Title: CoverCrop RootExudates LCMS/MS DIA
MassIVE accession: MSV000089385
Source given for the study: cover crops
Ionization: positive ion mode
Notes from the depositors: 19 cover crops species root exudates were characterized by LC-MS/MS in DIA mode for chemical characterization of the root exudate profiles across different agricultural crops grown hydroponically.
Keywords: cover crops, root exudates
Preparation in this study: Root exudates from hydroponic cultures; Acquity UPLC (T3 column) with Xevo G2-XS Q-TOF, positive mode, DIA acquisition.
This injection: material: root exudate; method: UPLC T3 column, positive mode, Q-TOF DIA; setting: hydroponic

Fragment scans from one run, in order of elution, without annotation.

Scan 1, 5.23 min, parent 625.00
mz <- c(112.112, 123.081, 130.029, 148.039, 149.024, 207.066, 265.108, 331.209, 450.244, 479.152)
intensity <- c(38, 30, 51, 46, 100, 34, 33, 25, 45, 30)

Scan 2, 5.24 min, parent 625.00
mz <- c(102.034, 112.112, 123.081, 130.029, 148.039, 149.024, 207.066, 265.107, 450.243, 479.152)
intensity <- c(28, 33, 24, 62, 56, 100, 33, 30, 57, 29)

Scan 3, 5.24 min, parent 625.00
mz <- c(102.034, 112.112, 130.029, 148.040, 149.024, 207.066, 265.107, 331.209, 450.243, 479.153)
intensity <- c(29, 28, 71, 62, 100, 29, 26, 23, 48, 27)

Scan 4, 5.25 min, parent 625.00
mz <- c(102.034, 112.112, 130.029, 148.039, 149.024, 207.066, 265.108, 331.209, 450.243, 479.152)
intensity <- c(30, 24, 72, 66, 100, 26, 23, 29, 30, 24)

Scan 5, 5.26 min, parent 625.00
mz <- c(102.034, 112.113, 123.080, 130.029, 148.040, 149.024, 207.066, 265.107, 331.209, 479.152)
intensity <- c(31, 25, 21, 72, 64, 100, 28, 23, 39, 29)

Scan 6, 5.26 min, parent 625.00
mz <- c(102.034, 112.112, 123.081, 130.029, 148.039, 149.024, 207.065, 265.107, 331.209, 479.152)
intensity <- c(26, 26, 25, 62, 59, 100, 34, 27, 50, 40)

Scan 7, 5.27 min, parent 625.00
mz <- c(112.112, 123.081, 130.029, 148.040, 149.024, 207.066, 265.107, 331.209, 421.110, 479.152)
intensity <- c(29, 29, 48, 45, 100, 45, 35, 64, 31, 60)

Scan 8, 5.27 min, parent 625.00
mz <- c(112.113, 149.024, 207.066, 229.048, 265.107, 308.222, 331.209, 421.110, 479.152, 585.252)
intensity <- c(37, 100, 61, 41, 46, 37, 87, 42, 91, 37)

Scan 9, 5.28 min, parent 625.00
mz <- c(112.112, 123.081, 149.023, 207.065, 229.048, 265.107, 308.222, 331.209, 421.110, 479.152)
intensity <- c(38, 40, 91, 64, 48, 47, 48, 100, 47, 100)

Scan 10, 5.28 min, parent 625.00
mz <- c(112.112, 123.080, 149.023, 207.065, 229.048, 265.107, 308.222, 331.209, 421.110, 479.152)
intensity <- c(36, 34, 69, 55, 41, 38, 39, 100, 38, 85)

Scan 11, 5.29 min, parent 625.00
mz <- c(112.112, 123.081, 149.023, 207.066, 229.048, 265.108, 308.222, 331.209, 421.110, 479.152)
intensity <- c(31, 28, 55, 48, 34, 31, 22, 100, 29, 73)

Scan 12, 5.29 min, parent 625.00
mz <- c(112.112, 123.080, 149.024, 181.084, 207.066, 229.048, 265.108, 331.209, 421.110, 479.152)
intensity <- c(27, 21, 45, 16, 40, 27, 26, 100, 22, 61)
